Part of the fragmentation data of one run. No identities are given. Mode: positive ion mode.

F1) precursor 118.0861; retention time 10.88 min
116.971 | 0.139
117.960 | 0.204
117.980 | 0.079
118.087 | 1.000

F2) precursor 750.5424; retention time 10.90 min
91.055 | 0.130
147.112 | 0.109
180.046 | 0.137
184.073 | 1.000
188.104 | 0.123
266.290 | 0.161
310.784 | 0.116
328.268 | 0.207
359.255 | 0.340
385.292 | 0.165
387.292 | 0.256
392.292 | 0.179
448.075 | 0.119
473.285 | 0.112
609.526 | 0.365
610.524 | 0.295
611.546 | 0.888
612.545 | 0.270
623.499 | 0.119
747.561 | 0.147
748.524 | 0.274
750.535 | 0.870

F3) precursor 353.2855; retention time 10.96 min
77.006 | 0.047
93.040 | 0.055
99.118 | 0.063
103.060 | 0.073
113.076 | 0.043
132.096 | 0.059
141.102 | 0.037
156.959 | 0.041
178.101 | 0.037
184.073 | 0.185
201.979 | 0.043
204.071 | 0.047
205.114 | 0.047
233.152 | 0.047
237.952 | 0.051
264.265 | 0.039
331.307 | 0.175
332.299 | 0.037
345.239 | 0.081
351.141 | 0.049
351.175 | 0.039
353.282 | 1.000

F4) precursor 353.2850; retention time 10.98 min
75.024 | 0.047
81.069 | 0.060
99.062 | 0.058
103.055 | 0.049
117.072 | 0.056
125.124 | 0.062
184.061 | 0.051
193.086 | 0.053
193.122 | 0.071
200.854 | 0.049
221.116 | 0.056
239.231 | 0.049
288.845 | 0.038
305.208 | 0.051
317.316 | 0.069
331.307 | 0.042
335.198 | 0.049
351.001 | 0.040
351.181 | 0.049
351.243 | 0.113
351.295 | 0.076
353.290 | 1.000

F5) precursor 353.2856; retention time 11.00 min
81.071 | 0.062
87.044 | 0.074
113.134 | 0.074
114.962 | 0.060
131.090 | 0.058
137.135 | 0.089
147.088 | 0.056
184.077 | 0.181
209.154 | 0.054
218.895 | 0.058
223.099 | 0.049
234.188 | 0.051
269.064 | 0.076
295.289 | 0.069
306.245 | 0.054
308.899 | 0.051
310.259 | 0.067
322.286 | 0.049
331.279 | 0.058
331.308 | 0.060
335.301 | 0.078
353.289 | 1.000

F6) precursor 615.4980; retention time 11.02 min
87.045 | 0.016
149.051 | 0.013
167.035 | 0.012
168.983 | 0.014
186.082 | 0.013
215.142 | 0.016
236.149 | 0.012
239.994 | 0.012
261.178 | 0.017
264.269 | 0.028
265.275 | 0.020
296.832 | 0.012
311.265 | 0.012
329.242 | 0.239
330.215 | 0.016
330.246 | 0.089
359.030 | 0.014
550.283 | 0.013
601.506 | 0.012
612.854 | 0.012
612.921 | 0.016
615.496 | 1.000

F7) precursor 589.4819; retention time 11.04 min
87.047 | 0.080
159.123 | 0.055
189.138 | 0.088
192.993 | 0.068
198.038 | 0.083
224.174 | 0.085
234.174 | 0.070
281.981 | 0.060
285.241 | 0.075
292.262 | 0.085
313.271 | 0.050
321.214 | 0.073
337.010 | 0.050
340.285 | 0.060
388.202 | 0.050
468.341 | 0.070
515.250 | 0.058
545.359 | 0.085
555.695 | 0.088
586.508 | 0.055
587.555 | 0.138
589.478 | 1.000

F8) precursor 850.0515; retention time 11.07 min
95.086 | 0.036
184.073 | 0.083
245.939 | 0.035
246.912 | 0.037
249.042 | 0.036
319.938 | 0.040
358.869 | 0.059
543.950 | 0.049
551.945 | 0.029
583.972 | 0.034
590.459 | 0.032
627.440 | 0.032
655.981 | 0.039
675.976 | 0.117
676.986 | 0.042
693.994 | 0.047
695.682 | 0.031
733.207 | 0.032
743.535 | 0.028
808.000 | 1.000
808.998 | 0.169
850.047 | 0.327

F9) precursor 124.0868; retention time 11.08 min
123.052 | 0.125
123.090 | 0.178
123.963 | 0.053
124.039 | 0.142
124.089 | 1.000

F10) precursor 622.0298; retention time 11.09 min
87.046 | 0.059
117.096 | 0.034
175.137 | 0.049
190.971 | 0.027
233.176 | 0.055
243.944 | 0.029
261.961 | 0.030
266.932 | 0.034
284.275 | 0.030
293.276 | 0.032
351.963 | 0.045
393.979 | 0.059
413.977 | 0.034
539.998 | 0.044
577.299 | 0.048
601.515 | 0.044
619.370 | 0.090
619.460 | 0.029
619.529 | 0.074
620.358 | 0.028
620.458 | 0.039
622.032 | 1.000

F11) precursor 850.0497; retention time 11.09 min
174.007 | 0.037
175.992 | 0.043
184.073 | 0.224
221.954 | 0.036
264.271 | 0.057
299.938 | 0.046
310.315 | 0.039
355.235 | 0.038
431.972 | 0.046
451.915 | 0.041
455.179 | 0.036
474.188 | 0.039
498.003 | 0.042
563.967 | 0.079
574.446 | 0.033
676.000 | 0.139
694.001 | 0.066
807.999 | 1.000
809.003 | 0.103
812.419 | 0.039
846.575 | 0.047
850.057 | 0.238

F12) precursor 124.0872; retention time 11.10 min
100.029 | 0.136
124.087 | 1.000

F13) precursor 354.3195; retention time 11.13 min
77.006 | 0.133
81.071 | 0.088
85.100 | 0.115
129.069 | 0.092
131.088 | 0.099
137.096 | 0.090
184.073 | 1.000
234.189 | 0.113
239.232 | 0.092
264.265 | 0.133
281.019 | 0.079
293.285 | 0.133
294.287 | 0.086
311.290 | 0.169
313.294 | 0.090
326.338 | 0.072
331.295 | 0.234
332.312 | 0.088
343.286 | 0.182
344.294 | 0.122
349.315 | 0.117
354.320 | 0.333

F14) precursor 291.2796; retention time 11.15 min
123.094 | 0.242
124.093 | 0.084
136.099 | 0.081
217.048 | 0.077
275.276 | 0.071
276.259 | 0.045
277.046 | 0.077
289.122 | 0.048
289.275 | 0.061
291.280 | 1.000

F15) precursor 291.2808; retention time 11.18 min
149.105 | 0.115
184.893 | 0.062
219.220 | 0.115
263.963 | 0.091
268.889 | 0.082
273.095 | 0.095
276.258 | 0.156
291.282 | 1.000

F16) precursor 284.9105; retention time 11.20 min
98.096 | 0.329
99.080 | 0.415
116.074 | 0.415
118.971 | 0.586
135.119 | 0.512
194.869 | 0.366
215.887 | 0.317
219.197 | 0.256
225.140 | 0.293
228.896 | 0.415
238.882 | 0.573
240.875 | 0.402
241.900 | 0.342
242.287 | 0.390
243.134 | 0.256
251.917 | 0.281
261.892 | 0.634
264.069 | 0.342
279.907 | 1.000
281.904 | 0.293
281.955 | 0.268
283.264 | 0.378

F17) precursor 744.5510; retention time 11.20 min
124.126 | 0.033
175.130 | 0.023
184.042 | 0.024
184.073 | 1.000
185.075 | 0.117
204.045 | 0.025
211.141 | 0.024
245.223 | 0.024
310.313 | 0.037
313.277 | 0.029
522.541 | 0.024
575.510 | 0.036
601.523 | 0.328
602.526 | 0.099
606.545 | 0.027
726.494 | 0.024
738.783 | 0.025
741.552 | 0.036
742.009 | 0.039
742.542 | 0.163
742.961 | 0.026
744.550 | 0.511

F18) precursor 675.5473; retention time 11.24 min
118.084 | 0.027
125.002 | 0.091
134.996 | 0.021
157.124 | 0.021
175.150 | 0.023
184.042 | 0.062
184.074 | 1.000
185.076 | 0.061
186.059 | 0.025
258.897 | 0.021
428.376 | 0.024
442.263 | 0.030
494.809 | 0.021
519.557 | 0.025
535.500 | 0.040
574.380 | 0.022
615.502 | 0.048
629.987 | 0.021
640.418 | 0.022
673.482 | 0.035
675.551 | 0.361

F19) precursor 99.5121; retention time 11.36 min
97.008 | 1.000

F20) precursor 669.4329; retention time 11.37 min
87.045 | 0.133
101.097 | 0.041
184.077 | 0.066
200.136 | 0.027
229.141 | 0.023
233.190 | 0.024
299.848 | 0.023
316.710 | 0.026
341.191 | 0.028
399.228 | 0.024
478.325 | 0.023
620.296 | 0.024
645.579 | 0.026
646.414 | 0.028
646.953 | 0.022
662.618 | 0.023
666.813 | 0.028
666.959 | 0.162
667.461 | 0.065
667.794 | 0.022
667.910 | 0.026
669.433 | 1.000

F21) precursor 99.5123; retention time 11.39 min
91.504 | 0.107
97.008 | 1.000
99.512 | 0.964

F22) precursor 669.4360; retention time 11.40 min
81.029 | 0.023
87.043 | 0.116
171.016 | 0.025
229.142 | 0.071
284.810 | 0.024
299.008 | 0.025
314.204 | 0.027
418.253 | 0.028
534.365 | 0.025
584.404 | 0.032
623.932 | 0.024
631.404 | 0.027
644.595 | 0.024
646.426 | 0.065
647.859 | 0.023
655.359 | 0.033
666.579 | 0.040
666.947 | 0.212
667.054 | 0.025
667.326 | 0.037
667.452 | 0.165
669.432 | 1.000

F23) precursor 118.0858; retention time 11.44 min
76.922 | 0.017
95.943 | 0.027
97.006 | 0.039
107.020 | 0.041
118.086 | 1.000

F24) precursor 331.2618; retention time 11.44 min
98.982 | 0.048
120.962 | 0.069
132.090 | 0.061
141.988 | 0.059
149.059 | 0.069
162.910 | 0.043
173.070 | 0.053
227.068 | 0.053
234.887 | 0.032
244.094 | 0.056
247.870 | 0.066
259.869 | 0.048
282.902 | 0.136
283.891 | 0.064
307.906 | 0.072
311.183 | 0.037
311.997 | 0.040
329.154 | 0.048
329.238 | 0.085
329.742 | 0.048
331.264 | 1.000

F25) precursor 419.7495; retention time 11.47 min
86.096 | 0.637
163.012 | 0.672
169.018 | 0.619
170.993 | 0.398
176.992 | 0.354
179.007 | 0.425
184.076 | 1.000
185.014 | 0.372
185.027 | 0.327
188.977 | 0.292
194.988 | 0.292
207.015 | 0.327
211.028 | 0.593
223.018 | 0.292
229.039 | 0.372
230.079 | 0.336
272.102 | 0.274
274.959 | 0.292
361.160 | 0.734
363.168 | 0.354
390.256 | 0.274
394.725 | 0.310

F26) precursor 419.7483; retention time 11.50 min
86.095 | 0.266
125.002 | 0.484
163.017 | 0.582
184.073 | 1.000
189.009 | 0.380
191.004 | 0.342
195.066 | 0.272
203.019 | 0.457
225.034 | 0.217
227.034 | 0.283
229.043 | 0.364
231.033 | 0.223
241.038 | 0.408
251.052 | 0.212
263.058 | 0.201
267.050 | 0.201
344.677 | 0.245
358.173 | 0.435
361.169 | 0.929
363.165 | 0.918
364.171 | 0.207
419.750 | 0.424

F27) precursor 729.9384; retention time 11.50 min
125.001 | 0.157
126.052 | 0.098
138.053 | 0.131
146.981 | 0.444
184.073 | 1.000
186.077 | 0.280
204.087 | 0.624
247.095 | 0.073
264.269 | 0.242
363.294 | 0.101
366.139 | 0.116
407.161 | 0.073
478.324 | 0.122
523.475 | 0.113
548.545 | 0.099
572.521 | 0.137
589.521 | 0.351
590.530 | 0.121
668.501 | 0.114
669.445 | 0.137
726.545 | 0.121
727.571 | 0.124

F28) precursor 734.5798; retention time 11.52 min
117.090 | 0.035
184.074 | 0.567
185.078 | 0.056
264.268 | 0.104
265.255 | 0.033
272.258 | 0.031
282.280 | 0.271
283.285 | 0.074
300.289 | 0.142
536.502 | 0.078
537.518 | 0.054
554.514 | 0.451
555.518 | 0.143
572.399 | 0.032
572.526 | 1.000
573.528 | 0.335
574.540 | 0.088
589.521 | 0.034
590.518 | 0.049
595.466 | 0.069
731.534 | 0.036
732.555 | 0.241

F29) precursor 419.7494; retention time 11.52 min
85.098 | 0.371
86.097 | 0.755
110.977 | 0.245
163.017 | 0.472
166.999 | 0.346
169.013 | 0.478
184.074 | 1.000
185.011 | 0.377
185.048 | 0.308
189.007 | 0.736
203.029 | 0.264
205.030 | 0.308
209.074 | 0.358
209.107 | 0.258
215.029 | 0.428
229.036 | 0.566
251.058 | 0.434
284.015 | 0.251
357.130 | 0.289
358.167 | 0.358
361.165 | 0.660
406.250 | 0.271

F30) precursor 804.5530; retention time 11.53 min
86.096 | 0.039
146.981 | 0.159
184.074 | 1.000
185.076 | 0.034
186.077 | 0.023
283.994 | 0.037
411.195 | 0.023
478.327 | 0.023
599.509 | 0.055
600.507 | 0.023
621.485 | 0.256
622.488 | 0.098
745.479 | 0.172
746.484 | 0.082
800.557 | 0.021
802.542 | 0.034
804.549 | 0.798

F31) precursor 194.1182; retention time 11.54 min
123.078 | 0.103
135.039 | 0.103
194.120 | 1.000

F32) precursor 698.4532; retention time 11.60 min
81.068 | 0.016
87.043 | 0.053
122.975 | 0.019
125.000 | 0.020
175.130 | 0.016
184.073 | 0.741
200.117 | 0.025
341.199 | 0.016
361.292 | 0.015
385.229 | 0.018
675.449 | 0.025
675.941 | 0.018
689.441 | 0.019
690.665 | 0.019
695.978 | 0.190
696.481 | 0.132
698.452 | 1.000

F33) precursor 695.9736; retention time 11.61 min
81.030 | 0.089
87.044 | 0.623
115.969 | 0.099
145.087 | 0.177
184.071 | 0.951
200.122 | 0.188
225.940 | 0.112
233.172 | 0.195
258.170 | 0.083
371.781 | 0.091
517.013 | 0.078
600.969 | 0.083
646.942 | 0.094
652.439 | 0.089
655.054 | 0.086
668.906 | 0.083
675.443 | 0.177
689.184 | 0.083
690.576 | 0.086
692.460 | 0.091
694.435 | 0.115
695.979 | 1.000

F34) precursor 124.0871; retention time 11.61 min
115.965 | 0.032
124.086 | 1.000

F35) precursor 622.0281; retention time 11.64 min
111.119 | 0.029
145.085 | 0.029
186.972 | 0.039
204.975 | 0.026
309.924 | 0.028
351.290 | 0.027
358.295 | 0.026
391.973 | 0.034
413.983 | 0.095
464.072 | 0.031
477.997 | 0.034
478.322 | 0.026
539.997 | 0.040
547.042 | 0.026
573.349 | 0.028
602.538 | 0.028
618.405 | 0.056
618.911 | 0.049
619.370 | 0.171
620.352 | 0.028
620.374 | 0.033
622.027 | 1.000

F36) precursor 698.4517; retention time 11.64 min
87.046 | 0.055
93.068 | 0.021
124.999 | 0.026
133.102 | 0.021
145.087 | 0.026
184.074 | 0.875
185.077 | 0.052
203.119 | 0.028
204.151 | 0.029
229.146 | 0.020
296.194 | 0.023
399.236 | 0.036
475.274 | 0.026
561.524 | 0.032
567.446 | 0.024
652.467 | 0.024
675.468 | 0.034
676.306 | 0.026
695.025 | 0.021
695.972 | 0.248
696.477 | 0.158
698.448 | 1.000

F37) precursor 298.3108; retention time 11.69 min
90.976 | 0.068
121.103 | 0.062
127.147 | 0.076
148.935 | 0.073
151.165 | 0.122
179.137 | 0.073
186.893 | 0.073
215.896 | 0.089
233.901 | 0.114
235.901 | 0.059
236.893 | 0.051
239.230 | 0.054
242.280 | 0.068
248.888 | 0.086
251.187 | 0.041
251.903 | 0.097
252.864 | 0.032
256.259 | 0.059
258.282 | 0.078
296.301 | 0.076
298.313 | 1.000

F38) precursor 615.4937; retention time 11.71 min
87.042 | 0.026
121.098 | 0.025
157.120 | 0.032
282.234 | 0.044
286.998 | 0.021
293.702 | 0.022
313.276 | 0.026
338.221 | 0.033
347.942 | 0.032
352.045 | 0.032
407.149 | 0.022
407.309 | 0.024
430.007 | 0.021
432.248 | 0.025
474.389 | 0.022
569.387 | 0.028
573.352 | 0.024
609.927 | 0.031
611.890 | 0.058
611.927 | 0.027
612.891 | 0.041
615.499 | 1.000

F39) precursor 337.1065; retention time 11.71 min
149.134 | 0.604
154.960 | 0.340
184.074 | 0.434
203.024 | 0.453
217.049 | 0.415
227.089 | 0.509
267.260 | 0.509
269.880 | 0.453
321.317 | 0.490
335.270 | 0.358
337.102 | 1.000

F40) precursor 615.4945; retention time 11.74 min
115.964 | 0.025
127.110 | 0.023
133.104 | 0.030
158.133 | 0.027
174.127 | 0.021
219.038 | 0.029
230.048 | 0.027
241.213 | 0.025
273.207 | 0.035
341.306 | 0.024
465.997 | 0.031
526.225 | 0.022
527.476 | 0.024
533.680 | 0.028
594.904 | 0.022
595.400 | 0.022
611.861 | 0.023
612.348 | 0.045
612.464 | 0.029
613.512 | 0.025
613.950 | 0.050
615.498 | 1.000

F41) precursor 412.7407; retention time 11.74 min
81.072 | 0.049
124.969 | 0.056
142.083 | 0.068
159.009 | 0.049
169.000 | 0.076
173.989 | 0.049
174.071 | 0.054
176.981 | 0.051
181.053 | 0.080
262.115 | 0.068
271.998 | 0.062
315.158 | 0.060
329.120 | 0.051
341.180 | 0.051
343.186 | 0.054
344.911 | 0.066
348.002 | 0.054
373.218 | 0.072
380.769 | 0.053
410.429 | 0.078
410.472 | 1.000
410.769 | 0.053

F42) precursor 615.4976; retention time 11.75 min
139.074 | 0.047
160.983 | 0.055
170.971 | 0.036
243.920 | 0.050
248.004 | 0.039
282.282 | 0.041
303.239 | 0.049
313.272 | 0.042
316.976 | 0.050
321.320 | 0.042
337.172 | 0.047
359.278 | 0.057
417.258 | 0.037
458.357 | 0.036
502.684 | 0.036
579.564 | 0.049
602.401 | 0.036
611.829 | 0.041
612.141 | 0.049
613.454 | 0.037
613.925 | 0.039
615.497 | 1.000

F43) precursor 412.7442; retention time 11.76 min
86.096 | 0.107
90.979 | 0.069
97.099 | 0.164
105.068 | 0.051
110.104 | 0.055
123.115 | 0.053
153.028 | 0.083
166.993 | 0.057
177.166 | 0.049
190.975 | 0.059
202.974 | 0.063
219.205 | 0.051
233.091 | 0.051
239.070 | 0.069
241.037 | 0.089
293.679 | 0.059
294.989 | 0.051
392.400 | 0.091
410.336 | 0.061
410.472 | 1.000
410.765 | 0.053
411.184 | 0.087

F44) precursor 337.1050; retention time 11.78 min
100.075 | 0.087
110.107 | 0.127
111.117 | 0.131
123.118 | 0.092
137.988 | 0.183
139.111 | 0.092
140.059 | 0.140
141.167 | 0.096
162.889 | 0.114
196.858 | 0.131
199.138 | 0.100
202.889 | 0.114
231.871 | 0.096
265.287 | 0.100
267.270 | 0.087
291.274 | 0.122
297.181 | 0.083
302.807 | 0.105
316.228 | 0.114
335.129 | 0.140
335.193 | 0.114
337.104 | 1.000

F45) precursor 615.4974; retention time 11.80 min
115.081 | 0.029
139.070 | 0.022
206.972 | 0.021
215.160 | 0.024
217.109 | 0.033
235.163 | 0.026
238.914 | 0.022
250.208 | 0.029
274.716 | 0.026
294.002 | 0.024
338.275 | 0.034
350.267 | 0.027
429.772 | 0.023
503.274 | 0.034
545.836 | 0.024
593.820 | 0.028
611.911 | 0.053
612.335 | 0.022
612.383 | 0.069
613.159 | 0.024
613.554 | 0.025
615.493 | 1.000

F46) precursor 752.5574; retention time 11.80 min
99.117 | 0.069
123.111 | 0.091
145.104 | 0.075
146.983 | 0.138
184.073 | 0.880
324.964 | 0.073
361.274 | 0.077
452.286 | 0.081
571.466 | 0.138
609.527 | 0.083
611.461 | 0.112
611.545 | 1.000
612.541 | 0.557
613.546 | 0.106
615.499 | 0.175
695.466 | 0.281
711.980 | 0.069
749.359 | 0.077
749.489 | 0.134
749.536 | 0.126
750.540 | 0.120
752.566 | 0.791

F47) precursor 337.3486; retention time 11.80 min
95.086 | 0.124
97.104 | 0.106
135.116 | 0.136
165.001 | 0.124
171.012 | 0.130
204.078 | 0.130
242.852 | 0.136
265.174 | 0.136
273.923 | 0.142
275.199 | 0.118
298.320 | 0.148
319.256 | 0.095
319.299 | 0.166
320.289 | 0.101
325.247 | 0.160
335.221 | 0.118
335.821 | 0.154
337.350 | 1.000

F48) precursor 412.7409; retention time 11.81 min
157.015 | 0.092
161.112 | 0.086
170.016 | 0.095
173.926 | 0.082
178.025 | 0.128
181.014 | 0.079
183.001 | 0.109
185.081 | 0.102
205.017 | 0.161
215.956 | 0.079
230.937 | 0.095
246.093 | 0.105
274.956 | 0.079
307.117 | 0.089
342.214 | 0.099
361.166 | 0.122
387.275 | 0.109
391.941 | 0.079
399.052 | 0.082
410.472 | 1.000
410.766 | 0.171
411.201 | 0.092

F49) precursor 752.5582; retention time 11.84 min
85.099 | 0.088
86.073 | 0.088
146.982 | 0.285
184.073 | 0.817
205.034 | 0.083
225.934 | 0.083
282.273 | 0.076
343.261 | 0.104
549.483 | 0.318
571.473 | 0.192
572.484 | 0.114
611.546 | 0.755
612.545 | 0.378
613.538 | 0.112
615.501 | 0.140
615.539 | 0.109
616.498 | 0.081
695.461 | 0.264
696.463 | 0.188
749.385 | 0.078
750.553 | 0.228
752.550 | 1.000

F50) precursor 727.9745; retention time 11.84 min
87.043 | 0.063
117.089 | 0.021
125.001 | 0.021
184.073 | 1.000
185.074 | 0.039
587.539 | 0.023
704.471 | 0.034
704.982 | 0.022
724.813 | 0.021
724.997 | 0.134
725.500 | 0.078
725.993 | 0.038
727.973 | 0.493

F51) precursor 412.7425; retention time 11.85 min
95.085 | 0.081
155.001 | 0.078
158.990 | 0.089
166.983 | 0.078
167.005 | 0.097
180.009 | 0.109
185.034 | 0.089
203.183 | 0.089
206.031 | 0.081
211.207 | 0.075
220.035 | 0.092
230.041 | 0.078
234.984 | 0.103
243.920 | 0.075
245.034 | 0.081
267.258 | 0.170
275.980 | 0.084
285.035 | 0.086
291.172 | 0.095
355.138 | 0.075
397.251 | 0.086
410.471 | 1.000

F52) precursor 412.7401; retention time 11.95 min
119.083 | 0.119
121.973 | 0.107
130.969 | 0.111
167.040 | 0.152
181.048 | 0.107
184.069 | 0.159
212.925 | 0.104
226.250 | 0.119
244.269 | 0.133
264.968 | 0.119
268.954 | 0.107
281.119 | 0.148
309.136 | 0.133
345.006 | 0.107
357.191 | 0.104
358.178 | 0.104
361.177 | 0.178
399.249 | 0.156
401.766 | 0.119
410.408 | 0.100
410.477 | 1.000
411.230 | 0.122

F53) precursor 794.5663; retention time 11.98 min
86.098 | 0.085
117.090 | 0.349
120.965 | 0.158
164.009 | 0.209
175.131 | 0.171
184.075 | 0.995
233.178 | 0.137
262.215 | 0.092
627.537 | 0.108
650.522 | 0.196
651.540 | 0.251
652.541 | 0.093
653.553 | 1.000
654.552 | 0.435
655.563 | 0.090
747.504 | 0.145
748.518 | 0.111
790.534 | 0.304
791.541 | 0.456
792.543 | 0.356
792.618 | 0.089
794.567 | 0.541

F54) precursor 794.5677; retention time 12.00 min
117.066 | 0.096
117.090 | 0.249
120.966 | 0.191
164.008 | 0.172
175.132 | 0.101
184.074 | 0.803
233.173 | 0.132
267.269 | 0.151
310.310 | 0.090
320.242 | 0.121
649.533 | 0.098
651.533 | 0.233
652.524 | 0.118
653.553 | 1.000
654.551 | 0.391
655.561 | 0.143
747.483 | 0.107
747.521 | 0.087
790.542 | 0.301
791.533 | 0.228
792.551 | 0.268
794.576 | 0.592

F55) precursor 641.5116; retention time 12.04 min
87.049 | 0.062
99.082 | 0.035
125.133 | 0.043
152.995 | 0.043
161.136 | 0.034
184.073 | 0.033
204.086 | 0.049
229.124 | 0.038
239.134 | 0.040
262.256 | 0.093
290.084 | 0.038
305.276 | 0.034
316.020 | 0.037
339.274 | 0.038
359.184 | 0.033
391.308 | 0.064
407.228 | 0.034
469.319 | 0.040
591.410 | 0.041
617.423 | 0.041
638.336 | 0.052
641.510 | 1.000

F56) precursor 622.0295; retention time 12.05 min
125.139 | 0.030
149.134 | 0.036
263.244 | 0.039
272.937 | 0.038
331.950 | 0.040
337.273 | 0.104
338.267 | 0.046
339.288 | 0.093
347.288 | 0.029
352.947 | 0.034
407.352 | 0.034
540.006 | 0.067
558.015 | 0.046
601.477 | 0.045
601.517 | 0.130
602.522 | 0.044
619.370 | 0.058
619.432 | 0.033
619.487 | 0.042
619.536 | 0.062
620.356 | 0.059
622.030 | 1.000

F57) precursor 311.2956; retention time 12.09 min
95.083 | 0.307
111.114 | 0.293
131.001 | 0.293
135.114 | 0.373
139.109 | 0.480
153.126 | 0.373
154.003 | 0.293
155.142 | 0.267
175.135 | 0.240
194.201 | 0.280
242.095 | 0.467
247.236 | 0.480
248.248 | 0.347
259.082 | 0.493
266.195 | 0.200
268.299 | 0.280
271.895 | 0.320
272.705 | 0.147
281.213 | 0.227
309.132 | 0.840
311.297 | 1.000

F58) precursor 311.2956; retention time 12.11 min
95.084 | 0.578
102.054 | 0.689
109.096 | 0.511
121.080 | 1.000
173.097 | 0.333
192.004 | 0.355
196.864 | 0.378
203.878 | 0.578
224.252 | 0.600
247.238 | 0.667
248.247 | 0.422
255.233 | 0.378
265.219 | 0.289
265.256 | 0.889
270.280 | 0.622
309.113 | 0.556
309.203 | 0.355
309.250 | 0.733

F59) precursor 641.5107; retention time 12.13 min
81.030 | 0.032
123.080 | 0.030
178.120 | 0.020
184.073 | 0.020
293.965 | 0.024
333.275 | 0.035
339.283 | 0.028
430.929 | 0.027
453.034 | 0.027
473.158 | 0.025
512.334 | 0.033
542.307 | 0.022
554.365 | 0.022
588.803 | 0.026
636.402 | 0.031
637.763 | 0.028
638.414 | 0.025
638.456 | 0.023
638.767 | 0.036
639.397 | 0.023
639.937 | 0.047
641.513 | 1.000

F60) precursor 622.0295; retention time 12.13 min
117.089 | 0.036
263.253 | 0.030
275.928 | 0.031
288.943 | 0.049
291.937 | 0.032
331.949 | 0.049
337.276 | 0.117
339.296 | 0.059
354.328 | 0.036
393.978 | 0.063
455.984 | 0.034
475.995 | 0.044
540.002 | 0.034
558.018 | 0.031
573.364 | 0.049
601.520 | 0.179
602.526 | 0.054
619.373 | 0.215
619.530 | 0.135
620.361 | 0.041
620.524 | 0.035
622.025 | 1.000

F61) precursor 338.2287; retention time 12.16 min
81.070 | 0.510
97.101 | 1.000
100.111 | 0.372
109.098 | 0.490
119.086 | 0.451
121.101 | 0.431
122.914 | 0.353
125.001 | 0.412
125.096 | 0.549
127.966 | 0.353
133.096 | 0.372
141.166 | 0.431
149.135 | 0.490
163.037 | 0.687
219.082 | 0.647
223.034 | 0.333
247.245 | 0.804
250.249 | 0.706
310.148 | 0.412
334.094 | 0.824
335.130 | 0.471
336.302 | 0.471

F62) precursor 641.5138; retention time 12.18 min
87.046 | 0.040
101.071 | 0.020
102.073 | 0.019
127.076 | 0.021
213.935 | 0.019
231.943 | 0.039
291.928 | 0.020
298.969 | 0.034
337.263 | 0.023
339.285 | 0.023
345.751 | 0.026
425.404 | 0.019
551.403 | 0.030
552.088 | 0.024
568.310 | 0.019
607.675 | 0.023
637.942 | 0.034
638.510 | 0.023
638.603 | 0.020
639.182 | 0.030
639.422 | 0.035
641.511 | 1.000

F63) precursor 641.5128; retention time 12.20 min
115.965 | 0.030
125.083 | 0.029
125.941 | 0.024
184.073 | 0.026
188.999 | 0.042
268.980 | 0.029
270.271 | 0.023
277.862 | 0.023
282.288 | 0.026
300.025 | 0.024
337.184 | 0.039
339.306 | 0.048
359.267 | 0.084
361.270 | 0.041
372.423 | 0.034
430.048 | 0.039
594.441 | 0.036
619.407 | 0.023
638.938 | 0.100
639.260 | 0.048
639.428 | 0.046
641.512 | 1.000

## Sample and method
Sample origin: Mus musculus
Acquired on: Bruker impact HD (Q-TOF)
Preparation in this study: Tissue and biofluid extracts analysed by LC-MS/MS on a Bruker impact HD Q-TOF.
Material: maternal small intestine
Treatment: saline (vehicle control)
Time: embryonic day 17.5
Data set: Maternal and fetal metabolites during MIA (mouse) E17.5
